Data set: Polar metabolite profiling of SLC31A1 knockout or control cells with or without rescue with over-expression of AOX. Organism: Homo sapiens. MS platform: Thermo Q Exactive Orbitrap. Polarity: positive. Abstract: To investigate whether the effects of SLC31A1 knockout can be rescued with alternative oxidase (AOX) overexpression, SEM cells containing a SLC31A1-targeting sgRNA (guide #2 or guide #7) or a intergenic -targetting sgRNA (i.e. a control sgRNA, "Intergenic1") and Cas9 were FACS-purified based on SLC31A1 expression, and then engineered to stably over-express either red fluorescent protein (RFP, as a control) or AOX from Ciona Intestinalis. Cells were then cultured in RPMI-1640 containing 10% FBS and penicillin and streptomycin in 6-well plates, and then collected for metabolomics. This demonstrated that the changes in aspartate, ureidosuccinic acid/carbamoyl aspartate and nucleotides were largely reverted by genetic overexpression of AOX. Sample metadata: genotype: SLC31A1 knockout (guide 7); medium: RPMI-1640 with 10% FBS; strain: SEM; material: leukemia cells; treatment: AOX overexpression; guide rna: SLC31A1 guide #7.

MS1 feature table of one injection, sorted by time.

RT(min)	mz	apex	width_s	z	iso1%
12.15	485.053	1.7e5	17	1	17
12.15	306.093	1.1e5	12	-	-
12.15	458.114	6.3e4	83	-	-
12.15	505.959	4.8e4	17	-	-
12.15	397.097	3.7e4	31	-	-
12.15	500.125	3.6e4	38	-	-
12.15	519.097	3.1e4	74	-	-
12.15	618.194	2.4e4	8	-	-
12.18	539.117	6.7e4	17	1	34
12.18	328.074	5.1e4	12	-	-
12.18	191.139	4.3e4	51	-	-
12.18	168.085	2.7e4	178	-	-
12.18	351.055	2.6e4	8	-	-
12.18	237.170	2.5e4	28	-	-
12.21	321.044	4.3e4	41	-	-
12.21	409.058	3.4e4	31	-	-
12.21	732.179	3.3e4	35	-	-
12.21	501.028	3.2e4	11	-	-
12.23	423.016	5.8e4	15	-	-
12.23	710.502	4.6e4	52	-	-
12.23	73.064	2.7e4	144	-	-
12.23	467.100	2.5e4	11	-	-
12.23	343.026	2.5e4	8	-	-
12.26	189.160	1.2e5	15	-	-
12.26	554.132	3.6e4	75	-	-
12.28	709.643	5.9e4	41	-	-
12.28	621.565	3.8e4	22	-	-
12.28	367.049	3.1e4	20	-	-
12.31	397.087	7.6e4	28	-	-
12.31	433.060	4.6e4	34	-	-
12.31	993.100	3.5e4	26	-	-
12.31	491.103	3.0e4	39	-	-
12.31	429.024	2.8e4	17	-	-
12.31	577.100	2.5e4	34	-	-
12.31	517.080	2.5e4	8	-	-
12.33	601.124	6.8e4	38	1	25
12.33	630.147	4.0e4	61	-	-
12.33	537.131	3.3e4	31	-	-
12.33	589.099	3.1e4	57	-	-
12.33	402.043	2.7e4	26	-	-
12.33	396.091	2.6e4	23	-	-
12.36	450.087	5.1e4	40	-	-
12.36	327.032	3.1e4	31	-	-
12.36	595.112	2.7e4	42	-	-
12.38	424.100	9.4e4	11	-	-
12.38	405.063	4.5e4	72	-	-
12.38	256.175	2.8e4	308	-	-
12.38	623.102	2.7e4	60	-	-
12.41	280.114	6.2e4	20	-	-
12.41	228.232	3.4e4	382	-	-
12.41	612.136	3.2e4	40	-	-
12.41	528.119	3.0e4	22	-	-
12.44	510.120	1.1e5	12	1	23
12.44	498.109	7.9e4	71	-	-
12.44	511.091	3.5e4	52	-	-
12.46	133.097	3.6e5	22	-	-
12.46	453.087	8.5e4	32	-	-
12.46	584.139	6.6e4	35	-	-
12.46	445.058	4.6e4	88	-	-
12.46	531.097	3.6e4	62	-	-
12.46	451.071	3.3e4	62	-	-
12.46	406.058	2.8e4	15	-	-
12.46	87.092	2.5e4	167	-	-
12.49	116.071	1.9e5	26	-	-
12.49	369.248	7.6e4	23	-	-
12.49	384.113	4.8e4	17	-	-
12.49	423.076	4.2e4	60	-	-
12.49	482.114	3.5e4	71	-	-
12.49	198.149	3.0e4	314	-	-
12.49	258.061	2.4e4	17	-	-
12.49	200.103	2.4e4	37	-	-
12.51	339.055	3.0e5	12	1	11
12.51	406.097	1.2e5	23	-	-
12.51	440.103	6.5e4	31	-	-
12.51	115.087	4.8e4	25	-	-
12.51	377.011	3.8e4	17	-	-
12.54	475.069	8.3e4	52	-	-
12.54	408.112	6.2e4	17	-	-
12.54	456.097	4.9e4	26	-	-
12.54	411.052	4.0e4	23	-	-
12.54	446.093	3.6e4	29	-	-
12.54	434.128	2.7e4	15	-	-
12.54	134.101	2.7e4	11	-	-
12.56	363.055	1.6e5	15	-	-
12.56	385.037	9.6e4	17	-	-
12.56	389.070	8.4e4	34	-	-
12.56	380.081	7.5e4	17	-	-
12.59	345.043	3.7e4	15	-	-
12.59	401.011	2.5e4	15	-	-
12.59	308.090	2.5e4	11	-	-
12.62	128.954	2.0e5	6	-	-
12.62	405.026	3.3e4	12	-	-
12.62	142.948	3.0e4	15	-	-
12.64	551.126	5.5e4	23	-	-
12.64	377.031	5.0e4	15	-	-
12.67	405.008	3.8e4	20	-	-
12.67	368.081	3.7e4	34	-	-
12.67	222.112	2.9e4	364	-	-
12.69	386.995	8.9e4	17	-	-
12.69	396.076	6.2e4	15	-	-
